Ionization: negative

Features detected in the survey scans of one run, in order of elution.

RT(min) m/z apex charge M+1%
11.94 301.778 6.5e0 - -
11.95 180.934 1.4e1 - -
11.95 370.764 8.1e0 - -
11.97 142.893 1.8e1 - -
11.97 206.868 1.6e1 - -
11.97 127.927 1.0e1 - -
11.97 126.899 1.0e1 - -
11.99 430.789 1.5e1 - -
11.99 145.895 1.4e1 - -
12.01 242.857 2.0e1 - -
12.02 137.004 1.9e1 - -
12.02 204.881 1.2e1 - -
12.02 129.929 8.1e0 - -
12.02 282.777 7.8e0 - -
12.04 186.884 1.2e1 - -
12.06 134.888 1.4e1 - -
12.06 651.628 7.7e0 - -
12.07 240.858 2.6e1 - -
12.07 256.820 2.2e1 - -
12.07 401.790 1.5e1 - -
12.07 452.259 1.1e1 - -
12.09 302.775 1.6e1 - -
12.09 478.684 1.0e1 - -
12.09 158.933 9.6e0 - -
12.09 169.872 7.4e0 - -
12.09 596.673 7.1e0 - -
12.11 142.888 2.1e1 - -
12.12 418.782 1.6e1 - -
12.12 261.810 1.1e1 - -
12.14 316.744 1.4e1 - -
12.14 649.634 8.1e0 - -
12.16 117.924 2.8e1 - -
12.16 104.928 1.3e1 - -
12.18 136.889 1.6e1 - -
12.18 250.862 1.4e1 - -
12.18 237.858 9.7e0 - -
12.19 564.680 1.0e1 - -
12.19 186.893 9.1e0 - -
12.19 298.859 8.1e0 - -
12.21 342.849 2.3e1 - -
12.21 317.749 1.0e1 - -
12.21 270.773 6.5e0 - -
12.23 344.844 2.2e1 - -
12.23 124.959 9.1e0 - -
12.23 216.848 7.1e0 - -
12.24 457.775 2.0e1 - -
12.24 148.897 1.9e1 - -
12.24 485.266 1.9e1 - -
12.24 128.923 6.1e0 - -
12.26 320.745 1.9e1 - -
12.26 167.963 1.2e1 - -
12.28 142.891 1.8e1 - -
12.28 318.759 1.8e1 - -
12.28 316.856 1.5e1 - -
12.28 174.893 1.3e1 - -
12.28 420.783 1.1e1 - -
12.28 494.718 1.1e1 - -
12.28 114.936 1.0e1 - -
12.28 127.929 8.1e0 - -
12.29 166.882 1.3e1 - -
12.29 238.863 9.1e0 - -
12.29 101.935 6.1e0 - -
12.31 144.893 2.8e1 - -
12.31 244.847 2.3e1 - -
12.31 190.882 2.0e1 - -
12.31 444.695 1.0e1 - -
12.31 635.626 9.1e0 - -
12.35 260.813 2.0e1 - -
12.35 102.963 1.3e1 - -
12.35 316.775 9.2e0 - -
12.35 222.851 8.8e0 - -
12.36 199.848 1.3e1 - -
12.36 311.163 1.2e1 - -
12.36 280.780 7.1e0 - -
12.38 531.695 1.4e1 - -
12.38 475.791 1.2e1 - -
12.38 396.815 1.0e1 - -
12.38 311.768 7.1e0 - -
12.40 246.845 2.3e1 - -
12.40 208.863 1.2e1 - -
12.41 220.826 1.5e1 - -
12.41 160.927 1.1e1 - -
12.41 171.885 9.1e0 - -
12.43 188.884 1.0e1 - -
12.45 148.899 1.5e1 - -
12.45 564.708 1.2e1 - -
12.45 314.758 1.0e1 - -
12.45 317.745 9.1e0 - -
12.45 305.776 9.1e0 - -
12.46 146.890 2.5e1 - -
12.46 270.851 1.8e1 - -
12.46 244.853 1.6e1 - -
12.46 490.773 1.3e1 - -
12.46 101.930 1.0e1 - -
12.46 653.620 8.1e0 - -
12.48 145.894 1.6e1 - -
12.48 236.818 9.6e0 - -
12.48 127.928 9.1e0 - -
12.48 529.313 6.1e0 - -
12.50 256.828 1.9e1 - -
12.50 180.935 1.0e1 - -
12.50 753.531 7.1e0 - -
12.50 675.609 7.1e0 - -
12.52 144.885 2.4e1 - -
12.52 488.772 1.6e1 - -
12.52 222.820 8.2e0 - -
12.52 475.799 6.1e0 - -
12.53 104.923 1.0e1 - -
12.53 254.834 1.0e1 - -
12.53 496.719 8.3e0 - -
12.57 184.882 1.2e1 - -
12.57 234.862 1.1e1 - -
12.57 649.618 1.0e1 - -
12.57 189.885 9.1e0 - -
12.57 644.628 7.1e0 - -
12.57 250.935 6.1e0 - -
12.58 142.884 2.0e1 - -
12.58 189.842 1.2e1 - -
12.58 299.780 1.2e1 - -
12.58 768.569 4.7e0 - -
12.60 146.920 2.1e1 - -
12.60 204.880 1.7e1 - -
12.60 174.891 1.4e1 - -
12.60 114.934 9.1e0 - -
12.60 651.640 7.0e0 - -
12.60 381.211 5.1e0 - -
12.62 143.893 1.8e1 - -
12.62 252.857 8.1e0 - -
12.63 140.893 1.6e1 - -
12.63 144.919 1.4e1 - -
12.63 638.707 1.2e1 - -
12.63 172.861 6.6e0 - -
12.65 113.923 9.1e0 - -
12.65 622.588 8.1e0 - -
12.65 778.538 7.1e0 - -
12.65 368.978 6.1e0 - -
12.65 478.716 6.1e0 - -
12.67 299.771 5.1e0 - -
12.69 240.858 2.3e1 - -
12.69 142.887 1.9e1 - -
12.69 102.959 1.3e1 - -
12.69 166.881 1.3e1 - -
12.69 180.936 1.2e1 - -
12.69 298.780 9.1e0 - -
12.70 401.798 1.3e1 - -
12.70 239.861 1.0e1 - -
12.70 309.165 9.1e0 - -
12.70 325.180 6.1e0 - -
12.72 244.852 1.9e1 - -
12.74 101.963 2.1e1 - -
12.74 174.893 1.8e1 - -
12.74 492.746 1.7e1 - -
12.74 596.636 6.1e0 - -
12.75 265.137 1.2e1 - -
12.75 312.165 8.8e0 - -
12.75 118.891 8.1e0 - -
12.75 427.803 6.4e0 - -
12.75 192.881 5.1e0 - -
12.75 637.137 4.1e0 - -
12.77 201.889 2.4e1 - -
12.77 479.703 7.1e0 - -
12.77 264.899 5.7e0 - -
12.79 117.924 2.7e1 - -
12.79 418.784 2.0e1 - -
12.79 199.847 1.3e1 - -
12.79 300.864 1.0e1 - -
12.79 271.858 9.1e0 - -
12.80 259.808 1.4e1 - -
12.80 144.918 1.2e1 - -
12.82 206.867 1.2e1 - -
12.82 127.924 1.1e1 - -
12.82 664.639 6.1e0 - -
12.82 129.925 4.1e0 - -
12.84 144.886 2.0e1 - -
12.84 198.891 1.8e1 - -
12.86 418.777 1.6e1 - -
12.86 696.578 9.1e0 - -
12.87 344.845 2.4e1 - -
12.87 140.895 1.7e1 - -
12.87 487.275 1.1e1 - -
12.87 180.940 1.0e1 - -
12.87 245.806 9.2e0 - -
12.89 174.890 1.5e1 - -
12.89 138.885 8.1e0 - -
12.89 568.680 7.9e0 - -
12.92 429.789 2.2e1 - -
12.92 148.899 2.1e1 - -
12.92 145.890 1.5e1 - -
12.94 114.931 1.4e1 - -
12.96 123.966 1.1e1 - -
12.97 125.924 7.1e0 - -
12.99 308.777 1.0e1 - -
13.01 102.963 1.6e1 - -
13.01 457.776 1.5e1 - -
13.01 538.708 1.0e1 - -
13.01 704.561 1.0e1 - -
13.01 314.738 9.1e0 - -
13.01 158.930 9.1e0 - -
13.03 487.733 8.1e0 - -
13.04 264.807 1.7e1 - -
13.04 490.769 1.1e1 - -
13.06 146.917 2.1e1 - -
13.06 104.927 1.4e1 - -
13.06 246.845 1.2e1 - -
13.06 182.931 1.0e1 - -
13.06 259.859 9.0e0 - -
13.08 163.884 1.0e1 - -
13.08 220.815 9.1e0 - -
13.08 503.713 8.1e0 - -
13.09 258.809 1.5e1 - -
13.09 204.880 1.2e1 - -
13.09 148.897 1.1e1 - -
13.11 188.882 1.1e1 - -
13.13 144.887 2.7e1 - -
13.13 310.173 1.1e1 - -
13.13 734.523 5.1e0 - -
13.14 101.933 1.4e1 - -
13.14 160.931 1.3e1 - -
13.16 518.954 2.2e1 - -
13.16 418.782 1.4e1 - -
13.16 180.937 1.2e1 - -
13.18 190.881 1.4e1 - -
13.18 192.883 7.6e0 - -
13.20 260.808 2.1e1 - -
13.20 342.841 1.9e1 - -
13.20 644.624 1.1e1 - -
13.20 129.925 9.1e0 - -
13.20 118.888 7.1e0 - -
13.20 402.795 7.1e0 - -
13.21 270.856 2.1e1 - -
13.21 316.861 1.3e1 - -
13.23 112.981 1.9e1 - -
13.23 564.709 1.2e1 - -
13.25 201.884 2.3e1 - -
13.25 142.891 1.4e1 - -
13.25 189.877 1.0e1 - -
13.26 144.893 2.1e1 - -
13.26 136.886 1.9e1 - -
13.26 306.766 7.1e0 - -
13.28 175.863 1.3e1 - -
13.28 206.870 1.2e1 - -
13.28 495.713 1.0e1 - -
13.30 340.847 2.7e1 - -
13.30 713.148 8.1e0 - -
13.31 138.885 8.1e0 - -
13.33 144.919 1.5e1 - -
13.33 127.926 1.1e1 - -
13.33 324.758 8.1e0 - -
13.35 174.891 2.0e1 - -
13.35 143.892 1.7e1 - -
13.37 244.854 1.7e1 - -
13.37 145.893 1.7e1 - -
13.37 134.890 1.4e1 - -
13.37 187.885 1.3e1 - -
13.38 140.897 1.3e1 - -
13.38 320.755 1.3e1 - -
13.40 104.926 1.1e1 - -
13.40 220.823 7.4e0 - -
13.42 250.855 1.6e1 - -
13.42 192.924 1.3e1 - -
13.42 265.140 4.1e0 - -
13.43 163.886 1.8e1 - -
13.43 236.864 8.5e0 - -
13.43 762.542 6.1e0 - -
13.45 311.159 2.5e1 - -
13.45 270.858 1.6e1 - -
13.45 125.925 5.5e0 - -
13.47 118.920 2.1e1 - -
13.47 242.848 1.6e1 - -
13.47 101.928 1.1e1 - -
13.47 206.863 1.0e1 - -
13.47 644.632 7.7e0 - -
13.47 290.774 6.1e0 - -
13.48 344.838 1.8e1 - -
13.48 160.928 1.6e1 - -
13.48 126.899 9.1e0 - -
13.48 540.689 7.1e0 - -
13.48 182.933 7.1e0 - -
13.48 192.886 5.2e0 - -
13.52 114.931 1.4e1 - -
13.52 140.894 1.2e1 - -
13.54 260.806 1.7e1 - -
13.54 242.895 1.6e1 - -
13.54 302.780 1.2e1 - -
13.54 839.470 1.2e1 - -
13.54 243.846 1.1e1 - -
13.55 101.963 2.2e1 - -
13.55 118.925 2.0e1 - -
13.55 134.891 1.5e1 - -
13.55 430.789 1.0e1 - -
13.55 158.933 9.1e0 - -
13.55 175.858 7.1e0 - -
13.57 832.477 6.4e0 - -
13.57 296.777 6.3e0 - -
13.57 792.479 4.1e0 - -
13.59 256.838 1.2e1 - -
13.60 199.845 1.2e1 - -
13.60 189.847 6.1e0 - -
13.62 244.847 1.7e1 - -
13.64 831.490 1.2e1 - -
13.64 178.939 6.1e0 - -
13.64 120.889 5.6e0 - -
13.66 136.890 1.1e1 - -
13.66 203.885 7.6e0 - -
13.67 259.812 1.0e1 - -
13.67 113.924 9.2e0 - -
13.67 140.891 9.1e0 - -
13.67 188.880 9.0e0 - -
13.69 342.836 2.1e1 - -
13.69 102.963 1.3e1 - -
13.69 494.734 8.1e0 - -
13.71 176.858 2.4e1 - -
13.71 134.888 1.7e1 - -
13.71 118.893 9.8e0 - -
13.72 142.887 2.0e1 - -
13.72 112.981 1.4e1 - -
13.72 261.810 1.0e1 - -
13.72 848.483 7.1e0 - -
13.74 204.881 1.5e1 - -
13.74 238.861 1.3e1 - -
13.74 208.814 6.1e0 - -
13.76 201.890 2.3e1 - -
13.77 118.920 2.1e1 - -
13.77 199.849 1.4e1 - -
13.77 187.880 1.0e1 - -
13.77 176.893 8.1e0 - -
13.79 353.182 8.1e0 - -
13.79 527.722 7.1e0 - -
13.81 531.695 1.4e1 - -
13.81 564.689 8.1e0 - -
13.83 204.888 1.1e1 - -
13.83 166.879 9.1e0 - -
13.83 559.642 6.4e0 - -
13.84 238.863 1.4e1 - -
13.84 314.757 7.2e0 - -
13.86 142.883 1.3e1 - -
13.86 245.809 9.2e0 - -
13.89 102.961 1.3e1 - -
13.89 848.454 8.1e0 - -
13.91 101.962 1.7e1 - -
13.91 112.980 1.5e1 - -
13.91 123.967 6.1e0 - -
13.93 222.853 8.5e0 - -
13.93 886.440 7.1e0 - -
13.93 786.630 7.1e0 - -
13.94 143.891 2.4e1 - -
13.94 176.852 1.9e1 - -
13.94 344.831 1.9e1 - -
13.94 242.892 1.0e1 - -
13.94 332.814 9.1e0 - -
13.96 340.851 2.7e1 - -
13.96 114.931 9.1e0 - -
13.96 527.696 9.1e0 - -
13.98 182.928 1.1e1 - -
13.98 265.140 1.0e1 - -
13.98 167.966 1.0e1 - -
14.00 136.890 1.6e1 - -
14.00 653.228 8.5e0 - -
14.00 208.861 8.1e0 - -
14.03 146.924 1.4e1 - -
14.03 832.477 8.1e0 - -
14.03 348.816 7.1e0 - -
14.03 129.923 6.1e0 - -
14.05 274.785 1.3e1 - -
14.05 839.479 1.0e1 - -
14.05 353.186 9.1e0 - -
14.05 334.793 7.1e0 - -
14.05 125.929 7.1e0 - -
14.08 148.897 1.8e1 - -
14.08 178.843 1.5e1 - -
14.08 325.179 1.4e1 - -
14.08 137.006 1.3e1 - -
14.08 239.862 1.0e1 - -
14.08 270.769 8.1e0 - -
14.10 101.964 1.7e1 - -
14.10 259.851 5.6e0 - -
14.11 593.144 5.1e0 - -
14.13 184.888 9.7e0 - -
14.13 158.935 8.6e0 - -
14.17 113.922 1.0e1 - -
14.17 118.896 1.0e1 - -
14.17 104.928 6.1e0 - -
14.20 101.929 1.7e1 - -
14.22 240.856 1.9e1 - -
14.22 715.167 7.8e0 - -
14.23 140.894 1.2e1 - -
14.25 174.890 1.1e1 - -
14.25 278.863 8.1e0 - -
14.27 204.873 8.1e0 - -
14.27 714.159 7.1e0 - -
14.28 310.771 6.5e0 - -
14.28 622.549 4.1e0 - -
14.30 199.847 1.2e1 - -
14.30 165.898 8.1e0 - -
14.32 270.852 1.0e1 - -
14.32 304.777 9.0e0 - -
14.34 148.896 9.1e0 - -
14.35 158.885 2.6e1 - -
14.35 340.846 2.1e1 - -
14.35 102.962 1.6e1 - -
